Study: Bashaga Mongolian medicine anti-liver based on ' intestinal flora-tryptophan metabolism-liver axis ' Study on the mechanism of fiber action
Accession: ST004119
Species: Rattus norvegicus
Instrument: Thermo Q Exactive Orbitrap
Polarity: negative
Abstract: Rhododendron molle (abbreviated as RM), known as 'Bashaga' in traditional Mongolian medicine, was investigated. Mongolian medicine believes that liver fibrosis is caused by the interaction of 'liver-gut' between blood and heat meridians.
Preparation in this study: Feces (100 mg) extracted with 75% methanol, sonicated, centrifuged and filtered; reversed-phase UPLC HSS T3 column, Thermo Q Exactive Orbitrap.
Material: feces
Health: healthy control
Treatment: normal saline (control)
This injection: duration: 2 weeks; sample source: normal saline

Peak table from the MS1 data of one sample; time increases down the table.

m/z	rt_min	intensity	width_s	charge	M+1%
281.9713	2.60	1.5e5	8	-	-
245.0125	2.60	1.3e5	15	-	-
330.1675	2.60	1.2e5	15	-	-
373.1730	2.60	1.2e5	17	-	-
292.0501	2.60	1.1e5	23	-	-
339.0764	2.60	1.0e5	13	-	-
247.0824	2.60	8.9e4	15	-	-
270.0622	2.60	8.8e4	17	-	-
136.0394	2.60	8.4e4	29	-	-
304.1043	2.60	8.3e4	15	-	-
316.1879	2.60	7.9e4	10	-	-
245.0668	2.60	7.4e4	21	-	-
243.1350	2.60	7.4e4	23	-	-
205.0172	2.60	6.8e4	15	-	-
318.1670	2.60	6.2e4	17	-	-
311.0808	2.60	6.2e4	10	-	-
276.1091	2.60	6.2e4	27	-	-
127.0390	2.60	5.6e4	17	-	-
326.1358	2.60	5.6e4	15	-	-
286.0572	2.60	4.9e4	10	-	-
184.0609	2.64	4.6e5	13	-	-
215.1398	2.64	2.7e5	8	-	-
262.0393	2.64	2.5e5	13	-	-
220.0283	2.64	2.4e5	23	-	-
477.1781	2.64	2.3e5	10	1	35
298.0607	2.64	1.7e5	10	-	-
235.1186	2.64	1.5e5	8	-	-
234.0442	2.64	1.2e5	15	-	-
288.0551	2.64	1.1e5	8	-	-
212.0561	2.64	1.1e5	27	-	-
237.0439	2.64	9.9e4	25	-	-
286.0028	2.64	8.7e4	13	-	-
213.1242	2.64	8.6e4	8	-	-
191.0921	2.64	8.0e4	10	-	-
248.1141	2.64	8.0e4	8	-	-
229.0352	2.64	7.9e4	13	-	-
387.1418	2.64	7.9e4	10	-	-
125.0345	2.64	6.9e4	15	-	-
217.0715	2.64	6.5e4	21	-	-
317.1358	2.64	6.2e4	29	-	-
415.0820	2.64	5.2e4	10	-	-
344.1829	2.67	1.6e5	13	-	-
242.0670	2.67	1.6e5	19	-	-
291.9958	2.67	1.4e5	15	-	-
211.0721	2.67	1.4e5	19	-	-
239.0363	2.67	1.1e5	10	-	-
329.1357	2.67	1.0e5	17	-	-
221.0487	2.67	1.0e5	23	-	-
301.9976	2.67	8.6e4	11	-	-
201.0400	2.67	7.9e4	21	-	-
204.0336	2.67	7.6e4	8	-	-
199.0608	2.67	7.4e4	29	-	-
277.0581	2.67	6.9e4	17	-	-
247.0282	2.67	6.6e4	29	-	-
323.1712	2.67	6.2e4	8	-	-
320.0896	2.67	6.2e4	11	-	-
283.0859	2.67	5.6e4	10	-	-
337.0601	2.67	5.5e4	10	-	-
327.1202	2.67	5.4e4	17	-	-
197.0451	2.67	3.7e4	17	-	-
173.0813	2.71	4.5e5	10	-	-
246.0986	2.71	3.4e5	8	-	-
188.0923	2.71	3.1e5	15	-	-
295.0859	2.71	2.3e5	11	-	-
358.1988	2.71	1.8e5	15	-	-
752.2729	2.71	1.7e5	8	-	-
271.0939	2.71	1.7e5	11	-	-
251.0598	2.71	1.7e5	15	-	-
243.0510	2.71	1.6e5	13	-	-
279.0547	2.71	1.5e5	25	-	-
293.1148	2.71	1.5e5	8	-	-
230.1033	2.71	1.4e5	13	-	-
193.0171	2.71	1.3e5	23	-	-
218.0126	2.71	1.2e5	11	-	-
330.2039	2.71	1.1e5	8	-	-
103.0389	2.71	1.1e5	8	-	-
113.0232	2.71	1.1e5	25	-	-
229.1192	2.71	1.0e5	8	-	-
223.0645	2.71	1.0e5	13	-	-
228.0512	2.71	1.0e5	23	-	-
256.0828	2.71	1.0e5	34	-	-
244.1192	2.71	9.7e4	32	-	-
225.0879	2.71	9.2e4	27	-	-
219.0871	2.71	8.6e4	11	-	-
317.0809	2.71	8.3e4	10	-	-
333.0293	2.71	8.0e4	29	-	-
309.1099	2.71	7.7e4	21	-	-
261.0441	2.71	7.3e4	21	-	-
276.0552	2.71	6.3e4	27	-	-
374.0188	2.71	6.1e4	17	-	-
260.0236	2.71	6.0e4	23	-	-
182.0817	2.71	6.0e4	13	-	-
334.0607	2.71	5.3e4	15	-	-
284.0778	2.71	5.2e4	19	-	-
307.0500	2.71	5.2e4	17	-	-
279.1353	2.71	4.5e4	15	-	-
258.0985	2.74	3.5e5	13	-	-
281.0992	2.74	3.4e5	8	-	-
230.9600	2.74	3.4e5	8	-	-
164.0709	2.74	3.0e5	8	-	-
215.0017	2.74	2.8e5	8	-	-
173.0449	2.74	2.8e5	17	-	-
231.1349	2.74	2.7e5	15	-	-
217.1191	2.74	2.1e5	11	-	-
277.1294	2.74	2.1e5	17	-	-
334.1414	2.74	2.0e5	8	-	-
244.1304	2.74	2.0e5	13	-	-
258.1461	2.74	2.0e5	13	-	-
178.0503	2.74	1.9e5	8	-	-
289.0503	2.74	1.8e5	13	-	-
323.0809	2.74	1.8e5	27	-	-
150.0551	2.74	1.8e5	13	-	-
321.9662	2.74	1.7e5	8	-	-
226.0719	2.74	1.7e5	15	-	-
299.1250	2.74	1.6e5	11	-	-
213.0879	2.74	1.2e5	13	-	-
284.0601	2.74	1.1e5	8	-	-
183.0293	2.74	1.0e5	19	-	-
353.1365	2.74	8.4e4	8	-	-
328.0522	2.74	8.2e4	15	-	-
143.0341	2.74	7.8e4	23	-	-
270.0986	2.74	7.5e4	34	-	-
205.1078	2.74	7.5e4	8	-	-
277.0390	2.74	7.2e4	34	-	-
286.0934	2.74	7.0e4	25	-	-
297.1095	2.74	6.7e4	34	-	-
375.0758	2.74	6.2e4	17	-	-
102.9476	2.74	5.5e4	25	-	-
315.1678	2.74	5.2e4	17	-	-
169.0500	2.74	5.1e4	15	-	-
309.0652	2.74	4.8e4	13	-	-
368.1567	2.74	4.5e4	13	-	-
322.1411	2.74	4.5e4	15	-	-
313.1046	2.74	4.0e4	15	-	-
305.1608	2.78	4.4e5	25	1	15
233.1029	2.78	4.2e5	13	-	-
275.1140	2.78	3.9e5	15	1	15
187.1083	2.78	3.7e5	11	-	-
299.0809	2.78	2.3e5	11	-	-
201.1241	2.78	2.2e5	17	-	-
269.1146	2.78	2.1e5	13	-	-
253.1196	2.78	1.3e5	13	-	-
158.0815	2.78	1.0e5	17	-	-
230.0126	2.78	9.5e4	21	-	-
171.0655	2.78	8.7e4	17	-	-
315.0846	2.78	8.4e4	11	-	-
365.0911	2.78	6.2e4	19	-	-
314.1250	2.78	5.6e4	13	-	-
312.1932	2.78	5.5e4	8	-	-
273.0554	2.78	5.5e4	11	-	-
408.1778	2.78	5.4e4	11	-	-
231.0205	2.78	4.6e4	8	-	-
301.0502	2.78	3.5e4	15	-	-
189.0763	2.81	4.1e5	11	-	-
273.1347	2.81	3.8e5	8	-	-
231.0873	2.81	3.7e5	19	1	10
227.1399	2.81	3.7e5	8	-	-
176.0346	2.81	2.9e5	21	-	-
214.1082	2.81	2.9e5	11	-	-
215.0381	2.81	2.8e5	8	-	-
305.0704	2.81	2.0e5	32	-	-
200.0924	2.81	2.0e5	13	-	-
368.0991	2.81	1.9e5	11	-	-
302.1724	2.81	1.8e5	15	-	-
273.0984	2.81	1.6e5	15	-	-
202.1080	2.81	1.6e5	11	-	-
229.0175	2.81	1.3e5	11	-	-
187.0970	2.81	1.1e5	19	-	-
251.1038	2.81	1.0e5	21	-	-
313.1409	2.81	9.4e4	15	-	-
191.0379	2.81	8.2e4	8	-	-
338.0890	2.81	7.6e4	17	-	-
212.0433	2.81	6.7e4	11	-	-
263.1501	2.81	6.7e4	8	-	-
387.1891	2.81	6.6e4	15	-	-
290.0710	2.81	6.0e4	23	-	-
367.1067	2.81	5.9e4	21	-	-
364.1519	2.81	5.1e4	8	-	-
311.0890	2.81	4.9e4	13	-	-
280.0830	2.81	4.8e4	19	-	-
271.0827	2.81	4.8e4	13	-	-
286.0758	2.81	4.7e4	11	-	-
213.0402	2.81	4.4e4	13	-	-
207.9183	2.81	4.4e4	15	-	-
252.9163	2.81	4.3e4	21	-	-
229.1556	2.85	4.6e5	13	-	-
124.0393	2.85	4.0e5	13	-	-
305.9713	2.85	3.2e5	6	-	-
219.1235	2.85	2.8e5	13	-	-
293.0705	2.85	2.6e5	11	-	-
161.0427	2.85	2.5e5	11	-	-
227.0561	2.85	1.9e5	27	-	-
193.0977	2.85	1.9e5	6	-	-
240.0513	2.85	1.9e5	8	-	-
397.2234	2.85	1.6e5	11	-	-
321.0653	2.85	1.6e5	17	-	-
395.1715	2.85	1.5e5	8	1	40
293.1511	2.85	1.5e5	17	-	-
265.0755	2.85	1.5e5	23	-	-
201.0222	2.85	1.4e5	11	-	-
166.0502	2.85	1.4e5	19	-	-
249.0440	2.85	1.2e5	21	-	-
269.0781	2.85	9.6e4	13	-	-
319.1401	2.85	9.4e4	21	-	-
212.0924	2.85	8.9e4	25	-	-
159.0308	2.85	8.7e4	15	-	-
236.0563	2.85	8.4e4	13	-	-
224.0562	2.85	8.2e4	36	-	-
246.0443	2.85	8.1e4	19	-	-
228.0876	2.85	8.1e4	29	-	-
317.1247	2.85	7.7e4	17	-	-
443.2288	2.85	7.3e4	38	-	-
268.0830	2.85	6.5e4	25	-	-
363.0760	2.85	6.5e4	13	-	-
312.1093	2.85	6.4e4	21	-	-
285.1460	2.85	5.6e4	8	-	-
287.0597	2.85	5.0e4	15	-	-
317.0338	2.85	5.0e4	17	-	-
275.1503	2.85	4.9e4	8	-	-
337.1416	2.85	4.8e4	8	-	-
191.9457	2.85	4.6e4	25	-	-
137.8909	2.85	3.8e4	19	-	-
116.9317	2.85	3.7e4	13	-	-
199.8505	2.85	3.4e4	15	-	-
263.0598	2.88	5.1e5	19	-	-
297.0663	2.88	4.3e5	11	-	-
267.0911	2.88	4.1e5	8	-	-
311.1252	2.88	2.7e5	11	-	-
285.0551	2.88	1.8e5	8	-	-
179.0343	2.88	1.7e5	11	-	-
365.1368	2.88	1.4e5	11	-	-
203.0821	2.88	1.3e5	8	-	-
202.0176	2.88	1.1e5	6	-	-
229.0716	2.88	1.0e5	30	-	-
210.0768	2.88	9.0e4	36	-	-
218.1114	2.88	7.2e4	17	-	-
265.1196	2.88	6.6e4	11	-	-
146.9225	2.88	6.2e4	23	-	-
325.1767	2.88	5.8e4	13	-	-
148.0395	2.88	5.4e4	19	-	-
292.0840	2.88	5.2e4	25	-	-
302.0341	2.88	4.1e4	11	-	-
116.9231	2.88	3.2e4	17	-	-
254.0671	2.92	3.0e5	11	-	-
216.0874	2.92	2.3e5	17	-	-
356.0470	2.92	1.7e5	15	-	-
215.0493	2.92	1.4e5	13	-	-
282.0443	2.92	1.1e5	9	-	-
268.0288	2.92	9.3e4	13	-	-
146.9650	2.92	8.9e4	23	-	-
258.0442	2.92	8.8e4	13	-	-
242.1034	2.92	8.6e4	19	-	-
237.0613	2.92	6.1e4	15	-	-
255.9921	2.92	6.1e4	11	-	-
153.0180	2.92	5.3e4	17	-	-
335.1258	2.92	4.8e4	17	-	-
112.9844	2.92	4.4e4	17	-	-
146.9603	2.92	4.1e4	21	-	-
341.0627	2.95	4.9e5	9	-	-
230.9967	2.95	4.8e5	11	-	-
276.0991	2.95	4.3e5	6	-	-
187.0606	2.95	3.0e5	21	-	-
175.0969	2.95	3.0e5	9	-	-
198.0767	2.95	1.7e5	25	-	-
286.0030	2.95	1.3e5	8	-	-
283.0938	2.95	1.3e5	13	-	-
519.1443	2.95	1.2e5	17	-	-
329.0813	2.95	1.0e5	9	-	-
155.8647	2.95	9.7e4	17	-	-
366.1308	2.95	8.8e4	15	-	-
361.1621	2.95	8.0e4	15	-	-
413.0839	2.95	7.4e4	9	-	-
256.1193	2.95	7.2e4	17	-	-
303.1357	2.95	6.7e4	9	-	-
132.8669	2.95	5.5e4	19	-	-
342.1672	2.95	5.5e4	32	-	-
295.1298	2.95	5.0e4	25	-	-
185.0813	2.95	4.6e4	8	-	-
291.1007	2.95	4.4e4	17	-	-
250.0722	2.95	3.4e4	19	-	-
203.0921	2.99	2.5e5	15	-	-
264.0878	2.99	2.4e5	8	-	-
332.0780	2.99	1.4e5	11	-	-
350.0885	2.99	1.1e5	17	-	-
197.8075	2.99	9.3e4	11	-	-
181.0711	2.99	8.8e4	30	-	-
225.0765	2.99	7.9e4	11	-	-
146.0238	2.99	7.7e4	17	-	-
195.8104	2.99	6.3e4	11	-	-
243.8994	2.99	6.3e4	11	-	-
469.0812	3.03	3.9e5	10	-	-
167.0342	3.03	2.1e5	8	-	-
472.2768	3.03	2.0e5	10	-	-
123.0441	3.03	1.9e5	8	-	-
536.2073	3.03	1.5e5	6	-	-
261.1243	3.03	1.5e5	8	-	-
348.1233	3.03	1.5e5	10	-	-
257.0602	3.03	1.4e5	11	-	-
347.0809	3.03	1.3e5	13	-	-
291.1816	3.03	1.2e5	15	-	-
357.0632	3.03	1.1e5	8	-	-
222.0768	3.03	9.9e4	13	-	-
335.2077	3.03	9.2e4	15	-	-
298.1298	3.03	6.2e4	19	-	-
193.0535	3.03	6.1e4	17	-	-
419.1751	3.03	5.9e4	25	-	-
216.0954	3.03	4.4e4	15	-	-
161.0811	3.06	5.1e5	10	-	-
257.1031	3.06	4.8e5	10	-	-
425.1031	3.06	4.7e5	8	-	-
301.1295	3.06	4.4e5	15	1	11
226.1081	3.06	4.1e5	8	-	-
461.1855	3.06	3.5e5	15	1	31
243.1712	3.06	3.3e5	23	-	-
281.0701	3.06	2.7e5	8	-	-
277.0752	3.06	2.7e5	10	-	-
279.0908	3.06	2.7e5	8	-	-
349.0961	3.06	2.4e5	13	-	-
289.1118	3.06	2.2e5	13	-	-
295.1190	3.06	2.0e5	6	-	-
194.0452	3.06	2.0e5	10	-	-
409.2810	3.06	1.8e5	13	-	-
308.0780	3.06	1.7e5	13	-	-
273.1248	3.06	1.6e5	8	-	-
325.1844	3.06	1.6e5	10	-	-
337.0963	3.06	1.6e5	8	-	-
331.0856	3.06	1.5e5	36	-	-
189.1127	3.06	1.5e5	15	-	-
135.8938	3.06	1.4e5	23	-	-
119.0490	3.06	1.4e5	8	-	-
317.0701	3.06	1.3e5	10	-	-
330.0653	3.06	1.2e5	13	-	-
463.1641	3.06	1.2e5	27	-	-
245.1030	3.06	1.2e5	19	-	-
301.0752	3.06	1.1e5	25	-	-
247.0645	3.06	1.1e5	25	-	-
243.0873	3.06	1.0e5	13	-	-
233.0488	3.06	9.9e4	8	-	-
391.1062	3.06	8.1e4	27	-	-
322.1296	3.06	7.8e4	8	-	-
333.0653	3.06	7.3e4	25	-	-
393.1212	3.06	7.2e4	19	-	-
347.1716	3.06	7.1e4	23	-	-
377.1020	3.06	6.2e4	13	-	-
333.1015	3.09	4.4e5	15	1	15
235.0646	3.09	4.0e5	23	-	-
377.1251	3.09	3.9e5	13	-	-
271.0474	3.09	3.8e5	8	-	-
296.6170	3.09	3.4e5	13	2	43
350.9685	3.09	3.4e5	15	-	-
248.0560	3.09	3.2e5	6	-	-
363.1594	3.09	3.0e5	6	-	-
270.0449	3.09	2.7e5	6	-	-
274.0332	3.09	2.5e5	8	-	-
201.0764	3.09	2.4e5	19	-	-
291.0236	3.09	2.0e5	10	-	-
295.0856	3.09	2.0e5	8	-	-
363.1115	3.09	1.9e5	23	-	-
339.1117	3.09	1.9e5	8	-	-
445.1539	3.09	1.8e5	13	-	-
175.0605	3.09	1.8e5	10	-	-
244.0285	3.09	1.8e5	8	-	-
330.2037	3.09	1.8e5	8	-	-
299.0706	3.09	1.7e5	8	-	-
196.0609	3.09	1.6e5	8	-	-
357.2144	3.09	1.6e5	10	-	-
300.1929	3.09	1.6e5	10	-	-
307.9703	3.09	1.5e5	10	-	-
537.9636	3.09	1.4e5	8	-	-
289.9984	3.09	1.4e5	8	-	-
651.2662	3.09	1.3e5	15	-	-
389.0908	3.09	1.1e5	17	-	-
268.1189	3.09	1.1e5	6	-	-
120.0443	3.09	8.2e4	15	-	-
324.1094	3.09	4.2e4	17	-	-
309.1016	3.13	4.4e5	29	-	-
333.1346	3.13	3.5e5	8	-	-
435.2056	3.13	2.4e5	17	-	-
237.0878	3.13	2.3e5	8	-	-
351.1482	3.13	2.1e5	6	-	-
134.0601	3.13	1.4e5	13	-	-
387.1229	3.13	1.2e5	15	-	-
337.0393	3.13	1.0e5	15	-	-
335.0808	3.13	9.5e4	19	-	-
365.1274	3.16	4.1e5	13	-	-
368.8844	3.16	2.6e5	15	-	-
366.8876	3.16	2.5e5	15	-	-
459.1696	3.16	9.9e4	19	-	-
314.1069	3.20	4.6e5	8	-	-
197.1178	3.20	3.1e5	8	-	-
255.0873	3.20	2.8e5	19	-	-
323.1171	3.20	2.7e5	23	-	-
417.1591	3.20	1.7e5	13	-	-
394.1144	3.20	1.7e5	19	-	-
431.0440	3.20	1.6e5	6	-	-
233.1393	3.20	1.6e5	8	-	-
294.0984	3.20	1.4e5	8	-	-
315.0906	3.20	1.3e5	40	-	-
681.2774	3.20	8.5e4	6	-	-
333.1464	3.20	8.0e4	21	-	-
